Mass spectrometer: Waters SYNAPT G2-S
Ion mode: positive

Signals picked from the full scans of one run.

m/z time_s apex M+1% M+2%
1107.544 352 3.7e4 - -
1047.631 352 3.7e4 - -
892.020 352 3.5e4 - -
935.761 352 3.5e4 112 -
982.695 352 3.5e4 - -
1169.765 352 3.5e4 - -
984.432 352 3.4e4 - -
891.199 352 3.4e4 - -
1099.187 352 3.3e4 69 -
1108.078 352 3.3e4 - -
1172.773 352 3.2e4 - -
1099.835 352 3.1e4 - -
1107.904 352 3.1e4 - -
1177.715 352 3.1e4 - -
1111.959 352 3.0e4 - -
1038.788 352 3.0e4 - -
1168.448 352 2.8e4 - -
935.366 352 2.8e4 - -
1108.376 352 2.7e4 - -
1177.085 352 2.7e4 - -
1104.838 352 2.7e4 - -
1165.826 352 2.7e4 - -
888.721 352 2.7e4 - -
1168.265 352 2.6e4 - -
1176.642 352 2.5e4 - -
985.488 353 6.8e4 - -
936.314 353 3.8e4 204 -
1100.897 353 3.6e4 - -
1039.123 353 1.9e4 - -
891.774 353 1.6e4 - -
984.486 353 1.5e4 - -
891.728 353 1.4e4 - -
1168.824 353 1.3e4 - -
1170.140 354 1.0e5 79 -
1040.126 354 8.6e4 94 -
1100.541 354 8.2e4 - -
1101.250 354 7.9e4 - -
1040.515 354 7.7e4 - -
1100.600 354 7.6e4 - -
985.540 354 7.6e4 - -
1169.389 354 7.5e4 201 -
985.699 354 6.8e4 - -
1169.263 354 5.9e4 - -
1169.449 354 5.9e4 - -
1039.624 354 5.1e4 95 -
1100.366 354 4.5e4 - -
1169.077 354 4.4e4 146 -
1039.679 354 4.2e4 - -
984.854 354 4.0e4 - -
936.414 354 3.5e4 - -
984.908 354 3.3e4 - -
1039.234 354 3.0e4 169 -
984.645 354 3.0e4 - -
1169.014 354 2.9e4 217 -
1169.638 354 2.8e4 - -
1101.014 354 2.8e4 93 -
1039.179 354 2.1e4 284 -
984.591 354 2.1e4 - -
935.562 354 2.0e4 76 -
935.663 354 1.8e4 - -
935.512 354 1.4e4 - -
985.170 354 1.4e4 - -
984.540 354 1.4e4 - -
891.965 354 1.2e4 - -
935.411 354 1.1e4 71 -
935.860 354 1.1e4 - -
1101.840 355 7.0e4 - -
1101.897 355 4.3e4 - -
1101.957 355 3.3e4 - -
1170.830 355 3.0e4 - -
935.712 355 2.1e4 63 -
985.119 355 2.0e4 63 -
1040.850 355 2.0e4 - -
1168.889 355 1.7e4 - -
985.222 355 1.6e4 58 -
1102.134 355 1.3e4 - -
1040.905 357 1.5e4 - -
935.812 357 1.5e4 55 -
892.062 357 1.3e4 - -
1040.958 357 1.2e4 - -
1170.206 359 1.7e5 4 -
1170.451 359 1.2e5 - -
1100.422 359 1.1e5 - -
1040.734 359 7.7e4 - -
1101.072 359 7.6e4 42 -
1166.573 359 6.4e4 - -
1098.364 359 5.2e4 - -
1100.250 359 4.2e4 - -
1039.850 359 4.0e4 - -
1099.843 359 4.0e4 - -
1039.789 359 4.0e4 - -
1168.762 359 3.8e4 - -
1169.702 359 3.8e4 - -
1038.614 359 3.5e4 - -
1098.241 359 3.5e4 - -
1181.264 359 2.9e4 - -
1107.314 359 2.6e4 - -
1170.889 359 2.4e4 - -
1099.478 359 2.3e4 - -
1099.955 359 2.1e4 - -
1178.635 359 2.1e4 - -
1110.901 359 2.1e4 - -
1171.132 359 2.1e4 - -
1047.516 359 1.8e4 - -
1050.237 359 1.8e4 - -
1180.203 359 1.8e4 - -
1176.583 359 1.3e4 - -
1181.015 359 1.2e4 - -
1167.017 359 1.1e4 - -
1181.337 359 1.1e4 - -
1039.897 361 7.0e4 - -
1181.647 361 6.3e4 - -
982.167 361 5.5e4 - -
1112.134 361 4.6e4 - -
982.329 361 4.5e4 - -
1171.271 361 4.4e4 - -
1169.001 361 3.5e4 - -
1036.945 361 2.9e4 - -
1110.962 361 2.7e4 - -
1103.437 361 2.5e4 - -
1099.662 361 2.4e4 - -
1189.148 361 2.3e4 - -
1099.549 361 2.2e4 - -
1181.833 363 5.4e4 - -
237.148 363 5.0e4 - -
1050.818 363 4.6e4 - -
1050.408 363 3.8e4 - -
1182.011 363 3.0e4 - -
1190.298 363 2.1e4 - -
1112.433 364 4.1e4 - -
1050.459 364 3.7e4 - -
1112.494 364 3.6e4 - -
1108.075 364 2.0e4 - -
1193.691 364 1.8e4 - -
1183.384 364 1.7e4 - -
1181.765 365 7.2e4 - -
1181.580 365 3.9e4 95 -
1177.388 365 1.6e4 - -
1038.732 365 1.5e4 - -
1111.908 365 1.3e4 263 -
1181.706 366 5.9e4 - -
1050.626 367 5.5e4 - -
1039.385 367 2.2e4 - -
995.386 367 1.9e4 - -
995.329 367 1.7e4 - -
1112.725 367 1.5e4 - -
1039.565 367 1.1e4 - -
1170.135 367 1.0e4 - -
1112.379 368 5.5e4 - -
1112.313 368 3.8e4 - -
1050.576 368 2.1e4 - -
1112.073 368 1.8e4 - -
1178.217 368 1.3e4 - -
1037.022 368 1.0e4 - -
1100.309 369 2.4e4 - -
1112.547 369 2.3e4 - -
985.482 369 1.6e4 - -
1050.911 369 1.2e4 - -
1169.819 369 9.8e3 - -
1169.387 369 9.8e3 - -
1036.613 369 9.3e3 - -
1166.636 369 9.3e3 - -
1112.196 371 2.6e4 - -
1050.519 371 2.1e4 - -
1101.255 371 1.9e4 - -
1166.270 371 1.9e4 - -
1098.014 373 1.9e4 - -
1101.720 373 1.2e4 - -
1100.772 373 9.8e3 - -
1101.606 374 1.6e4 - -
1100.341 374 1.6e4 - -
1100.892 374 1.1e4 79 -
982.265 375 1.8e4 - -
218.154 376 3.9e4 - -
1166.325 376 2.2e4 - -
1170.504 376 2.0e4 - -
1166.068 376 2.0e4 - -
1181.588 376 1.5e4 - -
1166.263 376 1.5e4 - -
1169.321 376 1.5e4 82 -
1181.508 377 9.1e3 - -
1040.524 379 4.2e4 - -
1036.790 379 2.6e4 - -
1039.725 379 2.2e4 - -
1100.523 379 1.7e4 - -
1101.543 379 1.7e4 - -
1101.778 379 1.7e4 - -
1097.889 379 1.5e4 - -
1100.719 379 1.3e4 - -
1039.457 379 1.3e4 - -
1100.418 379 1.2e4 - -
1101.370 382 2.2e4 - -
1101.074 382 1.2e4 - -
1040.180 383 1.5e4 104 -
1040.459 383 1.4e4 - -
1036.958 383 9.9e3 - -
1100.603 384 2.0e4 - -
1169.196 384 1.5e4 - -
1166.006 384 1.4e4 200 -
1169.316 384 1.4e4 - -
